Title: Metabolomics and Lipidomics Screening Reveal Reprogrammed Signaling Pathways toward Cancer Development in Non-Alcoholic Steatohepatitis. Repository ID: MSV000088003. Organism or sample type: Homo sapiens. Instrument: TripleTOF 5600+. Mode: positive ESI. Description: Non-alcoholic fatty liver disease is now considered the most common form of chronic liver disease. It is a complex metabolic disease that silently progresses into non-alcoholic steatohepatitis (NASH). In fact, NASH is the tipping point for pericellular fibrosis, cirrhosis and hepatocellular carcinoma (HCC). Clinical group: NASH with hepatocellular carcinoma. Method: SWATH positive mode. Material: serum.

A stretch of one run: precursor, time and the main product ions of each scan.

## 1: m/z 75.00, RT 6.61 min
MZ: 51.023; 53.001; 53.038; 55.054; 56.048; 58.028; 59.049; 60.049; 60.080; 60.984; 61.035; 67.053; 69.044; 70.065; 72.044; 72.081
rel_int: 2; 13; 8; 5; 3; 3; 100; 15; 3; 3; 20; 5; 24; 7; 2; 3

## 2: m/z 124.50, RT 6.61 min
MZ: 55.055; 58.031; 58.064; 59.049; 59.072; 65.038; 69.070; 70.064; 72.081; 73.064; 77.038; 79.054; 81.068; 83.084; 84.042; 91.053; 93.060; 107.084; 109.010; 109.065; 111.082; 114.090; 115.056; 115.092; 117.054; 118.085; 121.028; 122.097
rel_int: 13; 15; 67; 54; 16; 39; 15; 42; 19; 39; 16; 14; 12; 11; 10; 28; 24; 9; 11; 10; 9; 100; 19; 11; 10; 93; 23; 13

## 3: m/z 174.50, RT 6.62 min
MZ: 55.053; 69.070; 70.065; 72.080; 73.064; 77.036; 81.069; 91.054; 105.070; 115.051; 117.059; 118.063; 120.080; 135.042; 135.101; 136.041; 143.073; 144.074; 145.075; 146.059; 149.023; 156.089; 157.080; 158.097; 161.099; 162.113; 163.037; 170.102
rel_int: 41; 34; 32; 33; 50; 41; 40; 33; 36; 51; 32; 60; 42; 59; 53; 34; 45; 67; 51; 84; 98; 33; 51; 36; 32; 100; 60; 34

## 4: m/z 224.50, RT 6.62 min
MZ: 79.055; 91.054; 93.070; 103.054; 115.055; 118.066; 120.082; 121.082; 131.049; 143.074; 144.081; 145.101; 146.060; 147.065; 149.025; 149.060; 161.107; 165.057; 166.085; 188.071; 189.077; 205.160; 206.160; 207.113; 208.118; 209.147; 217.105; 220.183
rel_int: 7; 8; 8; 18; 7; 19; 100; 13; 12; 8; 13; 9; 29; 8; 19; 7; 22; 6; 8; 39; 8; 24; 6; 83; 17; 6; 7; 9

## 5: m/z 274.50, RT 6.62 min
MZ: 89.059; 103.037; 121.029; 133.085; 134.089; 136.061; 137.081; 149.024; 150.027; 151.096; 152.106; 163.094; 177.111; 195.120; 205.085; 207.117; 221.133; 237.159; 239.149; 251.137; 253.156; 254.143; 255.170; 258.103; 261.141; 265.161; 269.146; 270.277
rel_int: 31; 3; 3; 41; 4; 9; 3; 100; 13; 3; 6; 3; 27; 10; 11; 4; 4; 5; 12; 4; 4; 3; 12; 4; 6; 4; 3; 4

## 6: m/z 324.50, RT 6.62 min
MZ: 89.060; 103.040; 131.073; 133.086; 134.089; 147.066; 175.097; 177.113; 191.090; 195.122; 239.147; 251.150; 265.129; 279.142; 283.175; 284.180; 285.181; 297.156; 298.161; 300.209; 305.157; 306.162; 307.156; 311.130; 314.185; 319.137; 321.130; 322.134
rel_int: 19; 10; 5; 25; 3; 4; 3; 14; 3; 4; 4; 8; 6; 5; 57; 21; 4; 39; 6; 4; 69; 11; 3; 5; 5; 25; 100; 23

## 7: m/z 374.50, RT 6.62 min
MZ: 73.046; 149.021; 249.159; 266.998; 267.995; 268.996; 307.174; 334.211; 347.170; 351.095; 351.929; 352.222; 353.229; 354.202; 355.072; 356.072; 357.069; 357.214; 359.139; 360.226; 361.127; 364.227; 365.173; 367.198; 368.190; 371.101; 371.200; 372.104
rel_int: 13; 50; 23; 33; 12; 13; 33; 20; 13; 17; 12; 100; 21; 20; 94; 19; 35; 21; 14; 21; 29; 16; 21; 16; 12; 51; 12; 23

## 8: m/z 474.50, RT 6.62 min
MZ: 73.046; 147.066; 207.034; 221.085; 281.050; 295.107; 341.018; 342.018; 343.020; 369.126; 429.090; 430.098; 431.089; 443.213; 445.124; 446.124; 447.117; 450.191; 451.210; 453.185; 460.228; 461.281; 462.146; 465.193; 466.202; 467.181; 468.196; 469.196
rel_int: 11; 25; 13; 22; 13; 12; 80; 33; 15; 20; 46; 18; 30; 17; 59; 34; 26; 13; 45; 23; 13; 18; 14; 35; 14; 100; 19; 23

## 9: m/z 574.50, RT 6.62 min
MZ: 221.082; 473.235; 505.292; 551.227; 551.321; 552.199; 553.191; 554.203; 555.196; 555.246; 556.296; 557.225; 558.201; 558.348; 559.256; 560.255; 561.261; 562.149; 562.268; 563.348; 564.267; 565.172; 566.315; 567.172; 569.244; 571.170; 571.225; 572.247
rel_int: 13; 10; 14; 19; 15; 17; 11; 11; 15; 21; 20; 39; 19; 12; 46; 18; 100; 21; 28; 13; 23; 14; 14; 16; 13; 20; 21; 16

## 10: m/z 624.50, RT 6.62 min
MZ: 221.084; 266.997; 281.054; 355.071; 356.071; 357.067; 371.106; 372.114; 400.994; 446.148; 593.202; 594.277; 601.242; 603.268; 609.323; 610.183; 610.315; 611.216; 612.206; 613.160; 613.220; 614.168; 615.261; 616.370; 617.185; 617.292; 617.406; 619.360
rel_int: 12; 9; 9; 33; 9; 8; 4; 7; 4; 7; 4; 10; 6; 6; 9; 64; 24; 100; 61; 5; 14; 6; 8; 5; 6; 6; 8; 6

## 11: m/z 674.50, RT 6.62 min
MZ: 295.098; 321.132; 341.016; 343.021; 355.065; 356.072; 429.088; 430.089; 645.310; 649.208; 653.367; 654.345; 654.649; 655.228; 655.377; 656.362; 657.279; 658.340; 659.264; 661.311; 663.436; 669.230; 669.358; 670.329; 671.188; 671.337; 672.307; 672.341
rel_int: 34; 32; 35; 33; 32; 55; 85; 50; 35; 43; 88; 66; 35; 42; 44; 42; 37; 35; 40; 66; 35; 40; 77; 100; 71; 71; 33; 49

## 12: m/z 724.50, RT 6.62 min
MZ: 654.288; 701.726; 702.278; 703.263; 704.852; 706.822; 707.376; 709.123; 710.340; 712.427; 713.356; 714.374; 715.339; 716.352; 718.324; 719.338; 720.385; 721.391
rel_int: 31; 24; 37; 27; 40; 35; 80; 40; 32; 32; 100; 41; 43; 27; 49; 43; 68; 22

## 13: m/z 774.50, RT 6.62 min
MZ: 114.892; 281.046; 321.129; 355.035; 504.114; 751.448; 752.443; 753.429; 754.405; 756.378; 757.335; 758.210; 758.362; 759.205; 759.338; 760.211; 760.693; 761.238; 762.225; 762.895; 763.075; 763.230; 764.469; 766.424; 769.071; 769.403; 770.848; 772.324
rel_int: 23; 31; 26; 28; 40; 39; 23; 23; 37; 32; 25; 86; 28; 86; 32; 100; 42; 30; 32; 65; 28; 56; 46; 26; 23; 37; 52; 37

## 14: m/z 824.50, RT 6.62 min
MZ: 206.982; 283.010; 355.065; 702.424; 796.370; 801.805; 804.846; 805.331; 807.357; 809.369; 812.493; 813.868; 813.923; 815.346; 816.257; 816.778; 818.341; 819.242; 820.588; 821.357
rel_int: 66; 41; 73; 84; 40; 40; 55; 40; 100; 80; 40; 40; 60; 40; 40; 60; 40; 50; 40; 76

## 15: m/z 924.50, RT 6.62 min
MZ: 112.893; 321.173; 876.290; 898.422; 900.919; 903.390; 905.514; 906.257; 906.903; 907.283; 907.478; 908.271; 909.440; 910.574; 910.855; 915.432; 915.567; 916.331; 917.746; 918.090; 918.413; 921.504; 921.998
rel_int: 37; 44; 39; 50; 100; 33; 47; 40; 37; 60; 40; 90; 40; 40; 53; 53; 40; 60; 61; 87; 67; 60; 71

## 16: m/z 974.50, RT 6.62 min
MZ: 112.897; 114.895; 206.989; 245.076; 266.908; 281.027; 503.092; 684.817; 820.423; 923.429; 945.393; 950.040; 952.431; 953.717; 954.385; 956.091; 956.402; 959.509; 960.444; 963.328; 963.735; 965.275; 966.802; 967.070; 967.413; 967.496; 968.327; 969.408
rel_int: 17; 7; 37; 30; 11; 22; 58; 68; 56; 20; 20; 80; 20; 80; 20; 100; 60; 80; 60; 40; 20; 80; 80; 20; 60; 40; 60; 20

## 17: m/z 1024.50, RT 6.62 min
MZ: 266.916; 992.679; 998.311; 1001.651; 1001.931; 1002.159; 1002.447; 1002.617; 1002.831; 1004.797; 1004.979; 1005.812; 1005.964; 1008.133; 1009.677; 1009.757; 1009.931; 1011.059; 1012.443; 1015.807; 1016.365; 1016.691; 1017.266; 1017.410; 1019.014; 1019.447; 1021.387; 1022.691
rel_int: 98; 36; 36; 36; 36; 82; 36; 36; 36; 63; 36; 45; 45; 36; 36; 45; 41; 36; 36; 36; 36; 41; 36; 82; 37; 45; 36; 100

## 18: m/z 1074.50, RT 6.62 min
MZ: 112.893; 876.417; 1044.229; 1052.377; 1054.031; 1056.421; 1058.649; 1060.327; 1063.359; 1063.465; 1064.458; 1064.995; 1065.479; 1067.675; 1067.877; 1068.083; 1068.287; 1068.684; 1068.868; 1069.094; 1069.290; 1071.466; 1072.484
rel_int: 17; 15; 29; 36; 18; 29; 40; 22; 15; 100; 76; 50; 78; 38; 42; 58; 74; 24; 42; 22; 45; 29; 29

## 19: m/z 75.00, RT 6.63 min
MZ: 51.023; 53.002; 53.038; 55.054; 56.050; 58.030; 58.067; 58.876; 59.050; 60.046; 61.033; 65.039; 69.044; 69.069; 70.064; 72.044; 72.081
rel_int: 3; 10; 5; 9; 6; 6; 6; 3; 100; 10; 20; 4; 18; 3; 4; 2; 4

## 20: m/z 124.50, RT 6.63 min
MZ: 55.053; 56.049; 58.028; 58.064; 59.048; 59.071; 65.037; 69.071; 70.064; 72.080; 73.065; 77.037; 79.054; 83.083; 84.957; 86.095; 89.056; 91.054; 93.061; 107.082; 108.078; 109.065; 114.091; 115.094; 117.068; 118.087; 120.080; 121.028
rel_int: 19; 8; 18; 56; 31; 13; 27; 10; 30; 12; 21; 16; 10; 7; 6; 6; 7; 8; 8; 10; 15; 7; 100; 11; 15; 84; 9; 17

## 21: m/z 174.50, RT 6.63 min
MZ: 72.080; 73.064; 84.959; 89.060; 93.070; 103.045; 114.091; 115.052; 117.060; 118.065; 120.079; 123.116; 129.063; 133.065; 135.042; 135.103; 143.072; 144.078; 146.060; 149.022; 150.026; 157.080; 158.095; 162.113; 163.039; 163.120; 170.096; 171.104
rel_int: 34; 23; 18; 18; 30; 20; 23; 19; 19; 34; 19; 23; 21; 34; 47; 39; 21; 30; 46; 100; 19; 27; 22; 68; 57; 29; 27; 19

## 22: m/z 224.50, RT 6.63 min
MZ: 77.038; 79.055; 91.055; 103.054; 115.055; 117.061; 118.066; 120.082; 121.085; 129.060; 131.050; 144.082; 145.102; 146.061; 149.026; 149.059; 159.071; 161.109; 166.085; 177.128; 188.073; 205.101; 205.160; 206.163; 207.114; 208.118; 209.142; 220.185
rel_int: 7; 7; 9; 22; 8; 11; 19; 100; 15; 7; 11; 10; 8; 24; 21; 8; 9; 22; 14; 8; 32; 10; 27; 8; 81; 14; 7; 13

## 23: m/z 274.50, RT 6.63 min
MZ: 87.045; 89.060; 133.086; 134.089; 136.062; 149.023; 150.026; 151.096; 152.107; 163.096; 177.112; 178.115; 195.120; 205.084; 206.084; 207.116; 221.141; 237.159; 239.150; 251.144; 253.144; 255.171; 256.174; 258.110; 259.107; 261.135; 265.160; 269.151
rel_int: 5; 44; 60; 6; 16; 100; 13; 4; 10; 4; 36; 5; 13; 8; 4; 5; 7; 7; 12; 4; 5; 14; 5; 4; 4; 9; 4; 7

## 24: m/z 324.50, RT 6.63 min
MZ: 87.045; 89.059; 103.039; 131.070; 133.085; 175.099; 177.112; 191.090; 195.125; 239.146; 251.147; 265.125; 279.143; 283.176; 284.177; 285.177; 297.154; 298.155; 300.203; 305.157; 306.164; 311.135; 314.184; 316.169; 319.136; 320.141; 321.130; 322.135
rel_int: 6; 27; 13; 5; 27; 4; 14; 4; 4; 3; 8; 5; 6; 56; 22; 4; 37; 7; 4; 75; 16; 5; 5; 3; 22; 5; 100; 24

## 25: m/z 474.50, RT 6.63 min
MZ: 147.065; 207.034; 221.083; 281.050; 295.107; 341.019; 342.018; 343.012; 369.124; 429.089; 430.091; 431.092; 443.211; 445.120; 446.118; 447.121; 448.122; 451.211; 452.216; 453.174; 454.168; 457.211; 459.171; 462.144; 465.194; 467.186; 468.189; 469.191
rel_int: 17; 11; 23; 17; 10; 61; 15; 15; 15; 36; 18; 14; 19; 61; 25; 11; 11; 71; 17; 18; 10; 12; 19; 13; 37; 100; 33; 22

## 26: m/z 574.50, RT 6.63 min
MZ: 295.100; 375.186; 442.238; 505.295; 541.248; 543.273; 551.281; 552.213; 553.193; 555.235; 556.233; 557.231; 557.283; 558.195; 558.239; 558.368; 559.137; 559.249; 560.245; 561.261; 562.150; 562.270; 563.274; 564.271; 565.315; 570.346; 571.237; 572.278
rel_int: 16; 9; 11; 11; 14; 11; 13; 17; 12; 24; 15; 22; 11; 8; 9; 8; 9; 48; 15; 100; 23; 42; 8; 13; 12; 9; 27; 48

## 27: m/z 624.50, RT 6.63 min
MZ: 221.084; 267.001; 274.106; 281.056; 353.138; 355.069; 356.070; 357.071; 358.070; 428.134; 446.145; 601.206; 601.336; 602.262; 602.348; 604.264; 610.183; 610.315; 611.223; 611.299; 612.194; 613.187; 613.247; 614.187; 615.227; 616.362; 617.374; 618.210
rel_int: 15; 10; 6; 10; 8; 42; 16; 7; 6; 6; 15; 9; 5; 5; 5; 7; 54; 9; 100; 13; 59; 11; 13; 8; 14; 12; 8; 6

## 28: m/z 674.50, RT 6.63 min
MZ: 206.981; 321.136; 341.019; 356.071; 429.093; 430.094; 431.095; 572.340; 644.593; 650.335; 652.309; 653.370; 654.342; 655.369; 656.323; 657.236; 658.292; 658.424; 659.326; 660.276; 662.154; 667.354; 669.181; 670.307; 670.350; 671.146; 671.342; 672.346
rel_int: 31; 46; 79; 38; 100; 44; 49; 49; 43; 33; 76; 60; 55; 38; 80; 38; 47; 60; 55; 33; 69; 42; 33; 33; 36; 61; 69; 95

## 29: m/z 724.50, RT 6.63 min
MZ: 112.897; 635.319; 654.313; 701.234; 701.294; 702.277; 704.065; 704.799; 705.257; 705.319; 705.894; 706.386; 706.695; 707.794; 709.115; 710.276; 710.333; 712.446; 713.366; 714.328; 715.298; 716.235; 717.239; 718.353; 719.288; 719.393; 720.367; 721.305
rel_int: 32; 37; 55; 45; 32; 58; 48; 48; 48; 29; 32; 38; 77; 32; 29; 39; 32; 32; 45; 51; 100; 32; 26; 32; 45; 32; 39; 26

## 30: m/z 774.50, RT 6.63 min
MZ: 281.035; 321.131; 429.082; 750.452; 751.443; 755.249; 755.336; 758.214; 759.229; 760.216; 761.221; 762.240; 762.330; 763.196; 763.354; 764.320; 764.414; 764.470; 765.406; 766.412; 767.420; 768.253; 768.411; 769.065; 769.418; 770.878; 771.317; 772.415
rel_int: 36; 23; 33; 100; 74; 27; 23; 73; 85; 67; 89; 37; 20; 39; 30; 30; 20; 20; 24; 59; 73; 35; 44; 18; 43; 35; 39; 38

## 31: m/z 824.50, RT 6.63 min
MZ: 112.893; 266.910; 355.068; 669.588; 676.314; 772.643; 791.402; 801.301; 801.399; 801.677; 805.333; 807.871; 809.386; 810.337; 811.379; 812.837; 813.420; 814.346; 815.386; 816.382; 817.864; 819.336; 820.993; 821.705; 822.394; 822.722
rel_int: 60; 38; 44; 40; 40; 43; 44; 55; 61; 44; 61; 44; 50; 55; 88; 44; 66; 66; 55; 67; 44; 78; 44; 100; 56; 56

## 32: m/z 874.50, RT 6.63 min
MZ: 846.215; 850.700; 851.233; 852.411; 854.088; 855.182; 856.114; 856.370; 857.355; 858.719; 860.444; 860.902; 861.394; 861.520; 862.532; 862.806; 864.803; 864.974; 865.276; 865.393; 867.244; 867.750; 867.796; 868.455; 868.570; 871.373; 872.420
rel_int: 28; 52; 61; 47; 36; 38; 59; 43; 64; 57; 38; 69; 33; 100; 26; 38; 66; 38; 24; 66; 26; 29; 24; 24; 24; 31; 24

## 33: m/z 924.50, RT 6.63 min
MZ: 429.061; 628.485; 900.557; 901.410; 903.428; 903.899; 905.437; 906.277; 910.718; 913.751; 914.904; 915.385; 915.917; 915.998; 916.836; 917.392; 922.017; 922.523
rel_int: 52; 35; 42; 79; 42; 100; 42; 50; 67; 67; 42; 59; 67; 42; 59; 42; 42; 86

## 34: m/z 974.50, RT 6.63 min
MZ: 112.897; 752.253; 886.462; 908.210; 950.716; 950.872; 951.098; 951.403; 952.415; 953.670; 955.458; 956.045; 956.387; 957.083; 957.214; 958.395; 959.146; 959.721; 960.034; 963.722; 966.442; 966.875; 968.006; 969.839; 970.072; 970.467; 970.721; 972.422
rel_int: 23; 15; 16; 22; 100; 17; 44; 33; 50; 17; 17; 22; 50; 61; 17; 100; 17; 17; 28; 22; 33; 36; 42; 17; 39; 44; 22; 22

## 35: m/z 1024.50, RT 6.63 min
MZ: 112.896; 988.714; 1001.294; 1001.425; 1001.678; 1001.940; 1002.048; 1002.393; 1004.657; 1006.735; 1006.942; 1008.483; 1010.898; 1012.515; 1013.288; 1013.511; 1014.603; 1014.952; 1015.460; 1016.437; 1016.578; 1016.806; 1018.113; 1020.272; 1020.516; 1022.244; 1022.813; 1024.490
rel_int: 24; 39; 31; 36; 42; 25; 59; 28; 28; 50; 100; 50; 28; 28; 28; 39; 22; 22; 53; 22; 22; 28; 28; 34; 45; 22; 22; 34

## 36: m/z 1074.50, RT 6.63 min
MZ: 1053.468; 1054.297; 1057.736; 1063.449; 1064.452; 1065.453; 1065.953; 1066.318; 1066.447; 1066.948; 1067.660; 1067.888; 1068.089; 1068.275; 1068.476; 1068.671; 1068.866; 1072.507; 1072.665
rel_int: 15; 18; 11; 100; 60; 15; 14; 16; 12; 15; 12; 16; 35; 44; 26; 26; 11; 21; 14

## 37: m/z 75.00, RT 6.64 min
MZ: 53.001; 53.035; 55.053; 56.048; 57.052; 58.028; 58.067; 59.049; 60.043; 60.078; 61.036; 65.034; 69.045; 70.062; 72.042; 73.065
rel_int: 17; 2; 14; 5; 2; 6; 5; 100; 7; 10; 19; 3; 16; 10; 4; 3

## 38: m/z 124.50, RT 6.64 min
MZ: 55.054; 58.064; 59.048; 59.071; 60.048; 61.028; 65.037; 66.044; 67.052; 69.070; 70.064; 72.079; 73.065; 77.037; 79.054; 81.069; 91.052; 92.051; 93.063; 103.054; 107.071; 114.090; 115.093; 117.067; 118.086; 121.028; 121.080; 122.077
rel_int: 24; 99; 78; 25; 13; 12; 52; 17; 13; 13; 41; 20; 39; 30; 16; 12; 32; 12; 16; 17; 14; 100; 19; 15; 91; 19; 14; 16

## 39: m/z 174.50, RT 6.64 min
MZ: 55.055; 59.050; 72.082; 73.066; 91.054; 93.071; 103.041; 117.072; 118.074; 119.079; 120.080; 121.099; 133.034; 133.066; 135.044; 135.102; 136.072; 141.069; 143.075; 144.075; 146.062; 149.025; 151.119; 153.094; 162.114; 163.040; 163.074; 163.124
rel_int: 25; 36; 42; 47; 26; 26; 40; 27; 66; 28; 31; 26; 33; 41; 58; 33; 28; 43; 45; 43; 73; 100; 26; 26; 77; 42; 29; 28

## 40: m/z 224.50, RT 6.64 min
MZ: 79.054; 91.054; 103.054; 107.049; 115.056; 117.065; 118.066; 120.081; 121.081; 129.067; 131.049; 143.074; 144.080; 145.103; 146.062; 149.024; 149.062; 159.066; 161.107; 165.057; 166.088; 177.134; 188.073; 205.159; 207.114; 208.117; 219.176; 220.183
rel_int: 8; 9; 23; 7; 8; 10; 20; 100; 18; 7; 11; 11; 11; 8; 21; 20; 7; 7; 21; 10; 9; 7; 30; 27; 86; 14; 8; 10

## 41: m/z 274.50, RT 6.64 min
MZ: 89.058; 107.046; 121.028; 132.100; 133.085; 134.090; 135.079; 136.060; 137.060; 149.022; 150.026; 152.107; 161.094; 163.099; 177.111; 195.122; 205.087; 207.114; 221.129; 237.158; 239.147; 251.138; 253.157; 255.166; 261.138; 266.173; 270.282
rel_int: 37; 2; 3; 2; 39; 3; 4; 9; 2; 100; 14; 5; 2; 3; 23; 6; 7; 2; 4; 5; 9; 2; 3; 5; 4; 6; 2

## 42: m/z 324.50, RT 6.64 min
MZ: 89.058; 103.038; 131.069; 133.084; 163.096; 175.096; 177.111; 191.090; 195.121; 235.116; 251.147; 265.125; 279.142; 283.173; 284.175; 285.178; 297.153; 298.153; 300.199; 305.155; 306.163; 307.113; 311.130; 314.181; 319.134; 320.139; 321.129; 322.132
rel_int: 21; 9; 5; 27; 5; 4; 15; 4; 4; 4; 4; 5; 6; 54; 21; 4; 42; 7; 4; 74; 12; 3; 4; 7; 21; 4; 100; 24

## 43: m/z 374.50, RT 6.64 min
MZ: 73.048; 87.045; 129.056; 149.026; 164.109; 239.151; 249.160; 267.002; 268.999; 281.052; 307.176; 334.214; 347.172; 351.101; 352.225; 353.232; 354.197; 355.072; 356.071; 357.074; 357.213; 360.225; 361.131; 363.142; 365.177; 371.101; 371.192; 372.108
rel_int: 23; 14; 15; 56; 15; 15; 31; 45; 16; 24; 33; 46; 20; 16; 100; 27; 14; 97; 35; 45; 18; 15; 25; 23; 22; 70; 15; 21

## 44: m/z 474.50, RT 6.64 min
MZ: 147.066; 207.034; 221.084; 281.051; 295.106; 341.020; 342.022; 343.012; 369.123; 370.120; 371.115; 429.088; 430.093; 431.089; 443.212; 445.123; 446.124; 447.117; 451.212; 452.205; 453.180; 459.180; 461.285; 462.154; 465.193; 467.188; 468.188; 469.177
rel_int: 22; 17; 23; 19; 17; 75; 20; 15; 20; 14; 13; 49; 23; 16; 15; 65; 27; 15; 78; 20; 18; 14; 20; 17; 46; 100; 20; 16

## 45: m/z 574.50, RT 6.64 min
MZ: 221.086; 222.083; 395.150; 505.301; 531.262; 541.225; 543.256; 551.224; 553.216; 555.269; 556.289; 557.211; 557.263; 558.273; 559.260; 559.319; 560.252; 561.267; 562.144; 562.262; 563.172; 563.278; 566.311; 567.210; 570.275; 571.202; 571.251; 572.285
rel_int: 10; 10; 12; 13; 8; 8; 10; 9; 13; 11; 23; 13; 10; 15; 26; 16; 15; 100; 16; 25; 15; 8; 12; 13; 18; 23; 14; 19

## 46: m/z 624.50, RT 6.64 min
MZ: 221.084; 267.000; 281.050; 355.070; 356.071; 357.068; 358.077; 446.155; 527.308; 593.223; 601.230; 606.346; 608.313; 609.326; 610.186; 610.308; 610.657; 611.228; 611.306; 612.200; 613.179; 613.235; 614.351; 615.215; 615.354; 616.367; 617.263; 619.201
rel_int: 11; 6; 10; 46; 18; 12; 10; 9; 7; 11; 7; 6; 7; 5; 75; 9; 6; 100; 7; 68; 6; 11; 10; 6; 7; 11; 7; 9

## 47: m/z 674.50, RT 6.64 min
MZ: 355.067; 429.096; 430.090; 431.090; 646.351; 653.238; 653.339; 653.383; 654.335; 655.353; 656.306; 656.356; 657.244; 657.386; 658.316; 658.387; 660.367; 662.400; 664.289; 666.340; 667.342; 669.172; 669.291; 670.340; 671.178; 671.264; 671.344; 672.353
rel_int: 57; 100; 44; 44; 41; 56; 39; 85; 87; 85; 39; 59; 69; 41; 44; 39; 39; 41; 55; 42; 55; 47; 57; 68; 47; 55; 83; 70

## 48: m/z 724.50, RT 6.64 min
MZ: 112.896; 114.892; 206.985; 487.268; 567.267; 633.295; 635.340; 663.398; 664.386; 700.397; 701.276; 701.796; 702.449; 709.124; 709.358; 712.408; 714.366; 715.109; 716.235; 717.272; 717.326; 717.472; 717.986; 718.289; 719.315; 720.427; 721.309; 721.400
rel_int: 35; 24; 33; 50; 24; 25; 58; 39; 62; 27; 100; 47; 27; 41; 27; 27; 61; 34; 27; 31; 54; 54; 20; 20; 27; 20; 27; 27

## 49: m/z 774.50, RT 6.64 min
MZ: 112.894; 221.077; 281.047; 571.067; 750.452; 751.354; 751.454; 752.432; 755.216; 756.349; 758.217; 758.376; 759.227; 759.659; 760.216; 760.896; 761.217; 762.384; 762.900; 763.191; 763.346; 764.516; 766.418; 767.415; 768.676; 769.071; 769.517; 772.314
rel_int: 31; 30; 46; 39; 33; 33; 68; 33; 29; 33; 100; 66; 77; 33; 83; 37; 73; 75; 35; 56; 33; 31; 56; 56; 31; 27; 29; 32

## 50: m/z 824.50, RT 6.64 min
MZ: 112.895; 274.091; 355.076; 357.071; 371.099; 503.096; 552.516; 592.816; 611.242; 668.489; 672.463; 673.548; 704.612; 742.405; 744.404; 776.503; 801.269; 801.381; 802.177; 805.317; 807.357; 808.553; 809.425; 812.023; 812.300; 814.360; 814.439; 822.368
rel_int: 48; 32; 71; 37; 30; 53; 37; 38; 39; 30; 51; 41; 63; 75; 32; 44; 44; 100; 33; 51; 56; 45; 73; 34; 78; 45; 34; 34

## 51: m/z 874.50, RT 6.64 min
MZ: 112.896; 760.387; 766.344; 803.561; 836.495; 850.824; 853.659; 856.676; 859.850; 860.311; 860.506; 860.539; 860.903; 861.526; 862.165; 862.419; 862.531; 863.512; 864.398; 864.525; 865.357; 866.822; 867.496; 867.679; 868.660; 869.444; 870.360; 871.911
rel_int: 25; 24; 64; 33; 33; 45; 23; 51; 26; 34; 28; 23; 45; 100; 34; 45; 97; 43; 62; 34; 23; 23; 23; 23; 40; 28; 81; 57
